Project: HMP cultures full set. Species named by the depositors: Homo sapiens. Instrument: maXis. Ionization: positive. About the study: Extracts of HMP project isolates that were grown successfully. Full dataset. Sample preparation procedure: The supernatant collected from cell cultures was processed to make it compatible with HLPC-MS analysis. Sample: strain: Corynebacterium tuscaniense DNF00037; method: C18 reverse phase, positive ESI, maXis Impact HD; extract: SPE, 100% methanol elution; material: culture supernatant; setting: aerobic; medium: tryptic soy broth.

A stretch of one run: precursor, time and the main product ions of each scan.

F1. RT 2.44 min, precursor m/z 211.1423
211.1412, 1000; 189.0726, 40; 187.0643, 28; 187.0307, 28; 183.1476, 95; 168.9471, 21; 168.1305, 37; 167.0174, 24; 155.1514, 47; 154.0679, 38; 153.0555, 22; 139.0351, 22; 138.1206, 52; 126.9743, 22; 125.9826, 24; 122.0938, 28; 113.0642, 31; 105.0415, 34; 99.0566, 32; 98.0551, 104; 96.0698, 24; 86.0902, 183

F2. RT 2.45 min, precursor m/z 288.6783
263.9954, 112; 252.1550, 139; 251.1506, 394; 241.0419, 135; 238.8868, 120; 234.1163, 143; 233.1238, 112; 233.0827, 127; 227.7626, 143; 226.9297, 112; 224.1572, 239; 223.1527, 124; 223.1350, 116; 217.1498, 135; 206.0939, 112; 178.1311, 494; 149.0892, 100; 118.0632, 100; 116.0657, 567; 110.0657, 1000; 110.0451, 127; 86.0892, 394

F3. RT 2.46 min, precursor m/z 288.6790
287.1766, 40; 265.0287, 37; 252.1553, 137; 251.1491, 437; 250.0206, 37; 231.0855, 48; 226.9786, 53; 223.1515, 187; 211.1439, 37; 206.1283, 39; 191.0238, 53; 183.1452, 66; 178.1289, 225; 167.0635, 56; 160.9853, 35; 155.0714, 56; 139.0028, 39; 116.0660, 786; 111.0687, 39; 110.0656, 1000; 87.0936, 37; 86.0889, 269

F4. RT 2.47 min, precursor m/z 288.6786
251.1481, 426; 247.0800, 38; 223.1527, 423; 206.1318, 69; 179.1327, 109; 178.1290, 388; 177.1125, 34; 155.0908, 64; 153.1004, 45; 139.0647, 39; 138.9984, 35; 138.0617, 73; 117.0660, 34; 116.0649, 889; 111.0693, 101; 110.0651, 1000; 109.0326, 50; 107.0416, 36; 95.0507, 47; 93.0385, 55; 86.0895, 406; 83.0530, 103

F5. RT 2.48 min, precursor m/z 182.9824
179.9744, 76; 177.9765, 82; 173.9592, 72; 160.9716, 65; 160.0031, 110; 159.9671, 1000; 159.9152, 65; 156.1393, 93; 152.1057, 82; 141.9519, 265; 140.1030, 82; 136.9527, 69; 133.0093, 86; 132.9726, 69; 129.1005, 69; 124.9479, 72; 120.9752, 72; 115.9720, 76; 113.9580, 141; 110.0754, 72; 108.0368, 93; 90.9417, 182

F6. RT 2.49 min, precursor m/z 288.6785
252.1545, 67; 251.1495, 548; 224.1572, 63; 223.1526, 347; 183.1436, 50; 178.1312, 244; 161.1086, 56; 116.0644, 820; 111.0680, 100; 110.0651, 1000; 95.0539, 46; 87.0938, 66; 86.0885, 274

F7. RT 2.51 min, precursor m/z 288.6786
265.0268, 48; 251.1479, 358; 239.9964, 43; 233.1418, 54; 224.1582, 48; 224.1265, 41; 223.1553, 362; 185.1245, 41; 183.1448, 97; 181.1055, 41; 178.1349, 267; 174.8055, 62; 172.0466, 63; 167.0292, 48; 149.0429, 41; 141.0589, 52; 139.0105, 41; 116.0648, 1000; 111.9402, 60; 110.0650, 911; 97.9861, 56; 86.0907, 164

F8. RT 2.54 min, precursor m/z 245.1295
245.1307, 1000; 222.9292, 102; 221.0183, 71; 216.9960, 57; 213.9948, 74; 199.1363, 85; 198.0048, 88; 179.9522, 60; 170.9992, 180; 162.1123, 74; 158.9945, 46; 154.0728, 269; 140.1407, 102; 127.0433, 124; 120.0765, 258; 84.9545, 57; 84.0721, 99

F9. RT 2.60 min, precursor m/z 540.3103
505.5191, 115; 418.2485, 227; 417.7409, 175; 380.0114, 126; 359.1955, 122; 337.0864, 105; 319.0539, 105; 303.1204, 105; 229.1378, 129; 228.1386, 318; 228.0916, 129; 217.9731, 140; 217.0749, 108; 216.1370, 115; 215.1355, 1000; 213.0904, 115; 200.1406, 937; 194.0898, 133; 186.9594, 105; 165.0727, 105; 141.1002, 234; 86.0911, 178

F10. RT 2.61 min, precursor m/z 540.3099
457.6792, 95; 452.1675, 101; 438.2064, 110; 417.7239, 89; 325.3648, 95; 319.1154, 144; 289.1049, 141; 242.1411, 101; 229.1425, 86; 228.1309, 269; 216.1393, 174; 215.1391, 1000; 201.1442, 98; 200.1364, 743; 193.9723, 98; 185.1113, 98; 185.0921, 92; 169.1299, 107; 126.0569, 125; 98.0555, 119; 94.0589, 89; 86.0903, 306

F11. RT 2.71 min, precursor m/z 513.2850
511.2488, 78; 499.1670, 85; 472.2973, 80; 455.2673, 134; 450.8584, 96; 438.6829, 96; 430.4973, 96; 405.6984, 124; 342.1818, 165; 302.0966, 80; 271.1087, 83; 258.0690, 119; 248.1081, 90; 246.1164, 132; 245.1115, 1000; 219.0490, 78; 217.1287, 217; 199.1439, 225; 177.1081, 90; 171.1411, 191; 98.0540, 72; 86.0886, 140

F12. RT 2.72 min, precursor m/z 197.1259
197.1256, 1000; 187.0390, 33; 179.0163, 21; 169.1304, 139; 154.0714, 30; 141.1346, 137; 140.9809, 24; 125.1120, 24; 124.1033, 35; 123.0764, 51; 113.0647, 30; 98.0531, 102; 81.0274, 39

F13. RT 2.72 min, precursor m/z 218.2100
218.2070, 1000; 200.9825, 55; 197.0021, 69; 193.9629, 82; 174.1756, 47; 170.9868, 74; 155.9239, 47; 153.9375, 58; 149.0112, 58; 145.0484, 36; 130.9964, 74; 88.0685, 77

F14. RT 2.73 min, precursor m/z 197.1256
197.1251, 1000; 195.1058, 20; 185.0606, 27; 182.0791, 33; 182.0375, 26; 181.1472, 16; 179.1203, 37; 172.9726, 22; 169.1252, 103; 164.0091, 35; 161.0965, 17; 154.1279, 24; 154.0709, 21; 141.1357, 48; 128.0339, 30; 124.1080, 129; 121.0187, 25; 120.9345, 25; 114.0684, 19; 100.0682, 58; 98.0506, 94; 85.0571, 25

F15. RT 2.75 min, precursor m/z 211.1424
211.1409, 1000; 197.1230, 30; 183.1455, 58; 170.9557, 39; 166.1198, 42; 164.0058, 27; 156.1542, 40; 154.0698, 27; 138.1125, 31; 115.0923, 26; 114.0852, 108; 98.0520, 33; 95.0782, 31; 87.0928, 31; 86.0886, 248

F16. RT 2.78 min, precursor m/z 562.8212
554.3436, 158; 456.1660, 129; 451.0479, 147; 405.2112, 177; 345.1753, 191; 344.1811, 1000; 326.1780, 195; 318.1806, 302; 314.9060, 121; 293.9508, 143; 287.1160, 136; 246.9670, 132; 245.1317, 158; 217.1330, 261; 199.1365, 257; 199.1130, 173; 171.1414, 147; 126.0455, 162; 125.0454, 121; 120.0762, 154; 118.0816, 474; 98.0530, 177

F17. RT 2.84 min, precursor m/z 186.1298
184.1720, 189; 184.0834, 333; 181.1259, 967; 167.0149, 322; 163.1053, 1000; 160.0238, 422; 157.1287, 467; 134.9540, 344; 132.0015, 189; 128.9812, 244; 127.0336, 200; 123.0590, 311; 116.9980, 178; 113.0936, 355; 112.1066, 344; 107.0168, 300; 98.0550, 322; 92.8926, 200; 89.0254, 267; 85.0957, 267; 79.0108, 344; 75.0189, 367

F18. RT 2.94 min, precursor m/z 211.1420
211.1417, 1000; 206.0329, 25; 193.1630, 25; 186.0507, 47; 185.1567, 42; 183.1448, 170; 167.9465, 28; 166.1134, 25; 165.9726, 22; 157.9857, 39; 155.1535, 29; 154.0695, 108; 153.0632, 64; 140.9873, 29; 138.1224, 142; 133.0996, 29; 131.9342, 50; 114.0862, 61; 102.9639, 21; 98.0543, 67; 87.0964, 40; 86.0872, 78

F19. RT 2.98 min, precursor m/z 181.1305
181.1295, 1000; 179.0010, 93; 175.0242, 59; 163.0871, 118; 161.0095, 84; 159.9672, 274; 153.1070, 89; 151.1072, 118; 147.0327, 93; 141.9501, 257; 134.0789, 89; 126.1284, 89; 123.0854, 72; 122.0415, 114; 121.0985, 114; 114.0488, 84; 113.9577, 240; 112.9529, 84; 112.0715, 46; 97.9609, 110; 97.0554, 135; 95.0431, 110

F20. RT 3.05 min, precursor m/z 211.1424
211.1399, 1000; 188.9998, 14; 184.1551, 19; 183.1724, 14; 183.1422, 80; 168.9903, 32; 168.1398, 25; 154.0662, 58; 151.1209, 35; 138.1227, 62; 114.0857, 120; 111.0274, 41; 105.0279, 23; 98.0543, 27; 96.0736, 29; 95.0041, 29; 86.0877, 115; 86.0539, 31; 85.0154, 30; 82.0641, 41

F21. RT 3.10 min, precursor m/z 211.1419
211.1419, 1000; 194.1253, 27; 193.1323, 35; 189.0875, 38; 183.1452, 135; 171.0288, 27; 155.0602, 24; 154.0700, 93; 149.1056, 31; 143.9973, 24; 138.1209, 16; 137.0523, 17; 123.0876, 21; 114.0871, 68; 114.0697, 19; 99.0620, 24; 86.0871, 55

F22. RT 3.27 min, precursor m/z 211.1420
211.1433, 1000; 183.1573, 51; 169.0634, 33; 167.9451, 22; 167.1034, 30; 152.0646, 30; 143.9942, 44; 139.1270, 28; 138.1264, 67; 138.0243, 50; 130.9965, 40; 125.9782, 41; 114.0838, 68; 110.0582, 14; 99.9795, 37; 98.0536, 117; 86.0919, 54

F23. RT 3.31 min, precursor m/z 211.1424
211.1409, 1000; 205.0229, 29; 201.0053, 29; 183.1704, 42; 183.1518, 40; 178.0599, 35; 170.9796, 30; 169.0890, 23; 168.9462, 22; 168.9087, 18; 168.0842, 29; 162.0047, 23; 160.0278, 33; 154.0766, 19; 150.1199, 39; 142.9787, 21; 139.1286, 27; 138.1206, 25; 114.0843, 57; 98.0860, 43; 98.0520, 119; 86.0892, 215

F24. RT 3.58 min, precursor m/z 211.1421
211.1414, 1000; 195.1111, 35; 183.1451, 109; 183.0908, 18; 155.0701, 101; 154.0747, 50; 147.9739, 42; 147.0924, 72; 140.0418, 27; 127.0801, 24; 116.9549, 40; 98.0550, 34; 96.0095, 51; 93.0159, 37; 86.9498, 37; 86.0895, 209

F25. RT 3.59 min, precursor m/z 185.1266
185.1273, 1000; 182.0821, 151; 181.9350, 96; 180.1105, 121; 175.0780, 151; 174.9644, 121; 174.0196, 182; 167.1074, 121; 166.1037, 136; 165.1385, 116; 163.9623, 187; 161.0751, 182; 155.9711, 157; 151.9716, 116; 140.1044, 227; 139.1176, 91; 125.8894, 177; 118.9336, 96; 116.9672, 131; 115.9967, 121; 86.0909, 151; 79.0135, 182

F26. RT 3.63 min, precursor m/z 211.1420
211.1416, 1000; 188.0593, 20; 183.1458, 50; 180.9609, 8; 171.0418, 21; 169.0955, 12; 166.1115, 20; 165.0027, 17; 159.9713, 34; 154.0798, 26; 154.0668, 19; 146.9842, 17; 131.9257, 44; 127.0790, 14; 127.0383, 20; 114.0905, 22; 109.0574, 22; 97.0618, 14; 96.0750, 20; 86.0885, 134

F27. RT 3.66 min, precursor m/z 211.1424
211.1409, 1000; 209.1227, 20; 186.9646, 28; 183.1454, 82; 168.9430, 24; 167.1065, 40; 155.1479, 27; 154.0717, 54; 153.0546, 28; 151.1448, 28; 138.1252, 66; 131.9235, 21; 125.9843, 46; 114.0855, 63; 98.0500, 78; 86.0887, 122; 86.0053, 26

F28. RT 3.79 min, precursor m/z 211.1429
211.1414, 1000; 191.0264, 53; 183.1421, 57; 166.1217, 26; 154.0698, 158; 153.0615, 102; 152.1015, 29; 146.9904, 27; 143.9928, 37; 138.0860, 34; 114.0844, 83; 98.0523, 29; 95.0460, 56; 86.0895, 144

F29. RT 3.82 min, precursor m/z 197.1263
197.1251, 1000; 186.0731, 28; 183.0073, 28; 179.0274, 36; 174.9689, 29; 173.0777, 31; 172.9877, 29; 171.9546, 39; 170.1353, 22; 170.1096, 23; 169.1372, 123; 159.0185, 27; 139.0159, 34; 133.9593, 30; 115.9518, 34; 106.0575, 30; 101.0976, 40; 99.0837, 23; 99.0555, 56; 86.0906, 36; 83.0415, 39; 74.9182, 23

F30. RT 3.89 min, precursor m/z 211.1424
211.1415, 1000; 196.1207, 22; 184.1496, 71; 183.1484, 123; 170.9769, 27; 167.0210, 24; 154.0666, 58; 140.0784, 23; 140.0448, 30; 139.1288, 30; 137.1103, 34; 113.0633, 30; 105.0610, 16; 98.0572, 61; 86.0889, 158; 85.8982, 33

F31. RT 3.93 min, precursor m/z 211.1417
211.1424, 1000; 206.9246, 19; 185.1593, 44; 184.0097, 22; 183.1535, 52; 175.1824, 18; 169.9680, 23; 168.1358, 18; 165.0740, 21; 154.0708, 15; 154.0000, 25; 152.0247, 17; 150.8885, 16; 138.1181, 41; 128.0674, 16; 124.0368, 19; 123.0870, 23; 114.0848, 29; 110.0538, 31; 98.0547, 34; 86.0900, 173; 82.0555, 19

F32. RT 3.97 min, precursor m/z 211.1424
211.1406, 1000; 197.1240, 31; 183.1456, 21; 176.0296, 38; 169.0468, 29; 165.0062, 24; 156.0763, 21; 154.0701, 72; 151.1448, 32; 150.9267, 50; 138.1246, 24; 128.0612, 16; 114.0838, 29; 98.0569, 79; 87.0829, 38; 86.0885, 192; 82.0265, 37

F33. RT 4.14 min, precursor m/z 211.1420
211.1426, 1000; 203.0544, 22; 183.1443, 66; 168.1298, 37; 166.0711, 28; 154.0729, 79; 138.1214, 61; 127.0761, 33; 114.0862, 70; 113.0748, 29; 111.0381, 37; 98.0516, 153; 86.0888, 129; 74.9236, 33

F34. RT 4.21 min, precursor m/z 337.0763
337.0775, 1000; 331.1115, 118; 328.1206, 50; 303.1689, 52; 303.1234, 44; 286.0441, 44; 285.1108, 52; 277.1245, 44; 268.9492, 86; 262.9940, 71; 262.1005, 63; 236.9608, 68; 229.0002, 44; 222.0612, 47; 211.1444, 71; 207.0158, 44; 202.0102, 58; 192.9745, 76; 173.0089, 81; 160.1168, 60; 109.0481, 58; 80.9434, 68

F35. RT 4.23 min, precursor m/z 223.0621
223.0635, 1000; 214.9818, 209; 211.0341, 253; 209.9991, 428; 209.0107, 187; 207.0269, 154; 200.9520, 242; 198.9688, 527; 197.0099, 297; 194.9938, 231; 190.9970, 857; 186.0179, 417; 182.0730, 417; 177.9750, 132; 171.9852, 264; 171.0086, 231; 169.0313, 352; 141.0661, 176; 139.0350, 297; 137.0058, 176; 133.0047, 286; 119.9551, 165

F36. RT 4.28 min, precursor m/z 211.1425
211.1410, 1000; 183.1483, 93; 182.1295, 18; 174.9584, 46; 172.1174, 46; 156.1338, 33; 154.0628, 70; 131.9657, 30; 125.9767, 31; 120.9775, 37; 98.0588, 68; 86.0920, 132; 84.9562, 31; 83.0719, 33

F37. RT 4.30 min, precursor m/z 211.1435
211.1415, 1000; 192.1059, 40; 183.1486, 40; 155.1515, 20; 155.0690, 41; 154.0743, 40; 149.9400, 27; 148.0977, 31; 124.0955, 32; 98.0560, 41; 93.0151, 68; 87.0943, 54; 86.0882, 155; 84.9518, 104

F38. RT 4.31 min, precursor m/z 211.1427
211.1413, 1000; 203.9270, 43; 194.1118, 47; 185.1822, 43; 183.1481, 85; 170.9017, 27; 169.9511, 60; 166.1176, 48; 164.0068, 28; 159.0045, 30; 154.0750, 98; 151.1460, 48; 149.9410, 78; 138.1244, 40; 136.1067, 58; 114.0880, 78; 98.0551, 184; 87.0848, 43; 86.0887, 276; 83.0773, 48

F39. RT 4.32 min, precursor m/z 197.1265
197.1261, 1000; 181.9511, 18; 178.0560, 34; 169.1315, 50; 155.0767, 51; 154.0682, 130; 154.0299, 36; 152.1026, 29; 151.9803, 26; 148.9529, 29; 141.1361, 53; 130.0432, 28; 127.0764, 20; 126.0777, 38; 126.0379, 41; 124.1070, 137; 115.9544, 38; 100.0706, 28; 98.0532, 50; 87.0530, 26; 74.9240, 29

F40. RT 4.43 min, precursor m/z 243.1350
243.1356, 1000; 230.1138, 81; 225.0249, 86; 214.1395, 63; 202.0363, 92; 189.1328, 46; 187.1327, 78; 168.0765, 66; 158.9249, 75; 154.0709, 66; 144.9815, 58; 131.0463, 63; 98.0553, 61; 96.9974, 92; 96.0821, 69; 85.0938, 66

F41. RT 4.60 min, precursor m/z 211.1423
211.1408, 1000; 193.9958, 40; 182.1363, 54; 174.0406, 35; 170.1842, 44; 166.1198, 65; 162.0057, 39; 154.0621, 44; 151.0856, 33; 150.9966, 44; 138.1212, 110; 114.0860, 79; 112.0738, 39; 98.0536, 139; 87.0935, 40; 86.0908, 145

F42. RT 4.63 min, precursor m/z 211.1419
211.1425, 1000; 209.1885, 31; 208.1395, 34; 201.0756, 52; 193.9417, 31; 189.0720, 35; 185.1603, 38; 184.1373, 54; 183.0161, 32; 182.0106, 49; 173.0141, 55; 154.0682, 116; 143.9902, 29; 138.1176, 61; 127.9804, 29; 114.0873, 44; 99.0551, 32; 98.0523, 87; 95.0788, 37; 88.9456, 40; 86.0889, 303; 83.0719, 29

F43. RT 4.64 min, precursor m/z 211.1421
211.1422, 1000; 183.1505, 209; 182.0286, 66; 172.9457, 70; 165.9809, 38; 154.0660, 42; 152.0160, 28; 143.9855, 53; 137.0626, 57; 114.0790, 30; 98.0501, 76; 86.0904, 55; 85.0556, 53

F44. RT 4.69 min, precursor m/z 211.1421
211.1427, 1000; 209.1244, 22; 204.9978, 22; 188.0964, 25; 187.9817, 28; 186.9675, 21; 184.1447, 15; 183.1471, 116; 183.1040, 23; 175.0203, 18; 149.0082, 30; 143.9910, 23; 138.1241, 42; 132.9689, 27; 114.0900, 25; 100.9497, 24; 98.0545, 36; 87.0332, 25; 86.0915, 91; 84.9555, 35

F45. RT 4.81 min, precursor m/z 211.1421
211.1434, 1000; 209.1340, 35; 205.0342, 22; 194.1140, 17; 188.9560, 30; 186.9848, 25; 184.0119, 44; 183.1455, 56; 180.0905, 46; 166.9737, 20; 160.9963, 26; 154.0692, 67; 153.0587, 29; 144.0026, 42; 126.9196, 36; 112.9729, 24; 102.9654, 15; 98.0523, 47; 89.0535, 20; 88.9045, 46; 86.0895, 109; 80.9408, 25

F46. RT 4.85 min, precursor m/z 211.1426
211.1414, 1000; 209.1176, 38; 193.0954, 38; 188.9923, 35; 186.9506, 42; 182.9772, 38; 178.1091, 79; 154.0715, 65; 149.0924, 42; 149.0096, 31; 148.9931, 44; 139.1239, 35; 138.1254, 89; 137.0681, 31; 130.9990, 42; 127.0331, 35; 124.0588, 66; 115.9882, 26; 114.0842, 42; 86.0891, 133; 83.0767, 19

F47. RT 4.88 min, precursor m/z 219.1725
219.1708, 1000; 203.1394, 88; 177.9850, 97; 177.0065, 129; 175.0357, 78; 174.9423, 124; 171.1210, 152; 168.8569, 51; 163.1538, 69; 159.0838, 101; 153.0224, 88; 101.9465, 120; 90.9731, 97

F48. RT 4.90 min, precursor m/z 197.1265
197.1267, 1000; 191.0117, 32; 175.0336, 15; 171.9964, 38; 169.1290, 168; 156.0328, 52; 154.0683, 29; 154.0341, 30; 153.0626, 22; 151.9786, 23; 151.0789, 37; 149.0115, 43; 144.9653, 30; 127.0849, 23; 125.9681, 30; 113.0654, 26; 100.0727, 45; 98.0562, 76

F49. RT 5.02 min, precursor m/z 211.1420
211.1423, 1000; 199.0039, 20; 193.1215, 30; 189.0888, 34; 187.1495, 13; 183.1529, 36; 177.9325, 32; 168.0118, 34; 162.0123, 48; 156.1616, 33; 155.1481, 12; 154.0744, 25; 150.1276, 37; 149.9335, 22; 149.0448, 28; 132.9627, 21; 130.9919, 36; 114.0860, 56; 98.0675, 33; 98.0470, 25; 86.0885, 127; 83.0786, 30

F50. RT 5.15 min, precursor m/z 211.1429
211.1412, 1000; 209.0947, 25; 183.1432, 21; 167.0377, 52; 167.0227, 43; 154.0682, 30; 153.1582, 47; 143.9903, 38; 138.1260, 120; 137.9520, 36; 114.0853, 134; 113.0656, 39; 98.0532, 111; 93.0617, 38; 86.0896, 81

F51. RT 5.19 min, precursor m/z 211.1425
211.1412, 1000; 189.0081, 57; 186.9856, 42; 183.1457, 30; 180.0843, 87; 173.0068, 78; 154.0729, 117; 138.1248, 42; 127.0851, 70; 114.0840, 57; 98.0528, 34; 86.0893, 248; 84.9468, 55

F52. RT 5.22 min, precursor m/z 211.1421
211.1424, 1000; 199.9958, 19; 197.0605, 41; 194.1463, 20; 192.0276, 24; 188.9853, 20; 188.0238, 22; 184.1503, 22; 183.1455, 113; 162.0158, 42; 159.0245, 26; 156.9778, 24; 151.1456, 27; 149.0543, 39; 148.9944, 35; 127.0830, 36; 125.9818, 24; 110.0921, 38; 98.0567, 26; 97.0955, 26; 86.0875, 94; 84.0379, 38

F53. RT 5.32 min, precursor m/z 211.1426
211.1410, 1000; 205.0064, 23; 192.9119, 32; 189.0146, 45; 183.1484, 67; 177.0198, 35; 175.1432, 27; 165.9579, 25; 155.0417, 47; 154.0687, 82; 149.1063, 45; 138.1201, 50; 137.1147, 30; 123.1124, 30; 99.0588, 33; 98.0545, 148; 86.0946, 75

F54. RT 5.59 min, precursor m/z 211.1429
211.1410, 1000; 204.9910, 29; 184.1497, 47; 183.1456, 62; 174.0933, 39; 155.1525, 44; 154.0695, 57; 138.1223, 143; 114.0851, 67; 98.0542, 73; 97.9886, 41; 86.0891, 111

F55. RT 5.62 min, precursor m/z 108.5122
98.5047, 1000; 95.9983, 208; 85.9969, 146

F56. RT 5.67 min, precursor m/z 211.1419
211.1410, 1000; 207.0339, 32; 205.0021, 52; 183.1512, 42; 165.1317, 40; 164.0917, 75; 138.1235, 115; 127.0824, 77; 114.0864, 187; 98.0537, 102; 86.0872, 120

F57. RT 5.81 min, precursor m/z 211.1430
211.1404, 1000; 188.9802, 77; 185.1489, 64; 185.1178, 54; 184.1131, 61; 183.1503, 125; 166.1185, 54; 155.1528, 79; 138.1287, 92; 133.0162, 54; 114.0910, 84; 98.0534, 77; 86.0882, 123; 80.9388, 31

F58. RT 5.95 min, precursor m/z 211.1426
211.1410, 1000; 205.9475, 57; 188.0751, 89; 188.0188, 42; 183.1465, 57; 154.0713, 112; 151.0932, 73; 141.0450, 78; 140.1469, 117; 98.0519, 57; 86.0883, 120; 84.9513, 65

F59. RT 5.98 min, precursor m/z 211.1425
211.1407, 1000; 189.0679, 57; 183.1349, 25; 169.0987, 50; 165.9524, 49; 154.0717, 25; 138.1238, 55; 131.9281, 21; 110.0950, 58; 100.0657, 90; 98.0504, 80; 86.0893, 131

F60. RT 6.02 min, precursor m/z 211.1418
211.1417, 1000; 197.0935, 28; 196.1345, 29; 194.1121, 25; 183.1527, 143; 182.1141, 18; 169.0202, 33; 155.1529, 30; 153.0624, 46; 150.0780, 29; 138.1181, 30; 137.0572, 33; 125.1585, 29; 123.0873, 32; 121.0586, 18; 114.0867, 46; 88.0984, 19; 87.0888, 33; 86.0921, 42

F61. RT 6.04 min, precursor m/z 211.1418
211.1421, 1000; 195.0761, 55; 195.0240, 48; 192.0947, 41; 188.1275, 46; 183.1434, 65; 183.0168, 65; 179.1244, 67; 171.1651, 65; 170.1838, 48; 168.0327, 59; 166.1213, 50; 161.0238, 41; 155.1518, 30; 154.0682, 78; 153.0637, 46; 127.0273, 107; 121.9623, 35; 114.0854, 41; 98.0548, 68; 86.0909, 83

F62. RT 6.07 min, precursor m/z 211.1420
211.1404, 1000; 183.1485, 52; 183.0044, 63; 156.9747, 126; 154.0722, 167; 130.0572, 122; 127.9581, 78; 126.0734, 74; 115.0921, 81; 114.0849, 182; 98.0535, 144; 86.0859, 193

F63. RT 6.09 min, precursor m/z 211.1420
211.1419, 1000; 200.8844, 66; 198.0266, 45; 183.1426, 64; 183.1127, 61; 175.1115, 74; 168.0694, 69; 166.1121, 98; 155.1510, 69; 152.0564, 85; 147.0947, 66; 98.0543, 119; 86.0890, 199
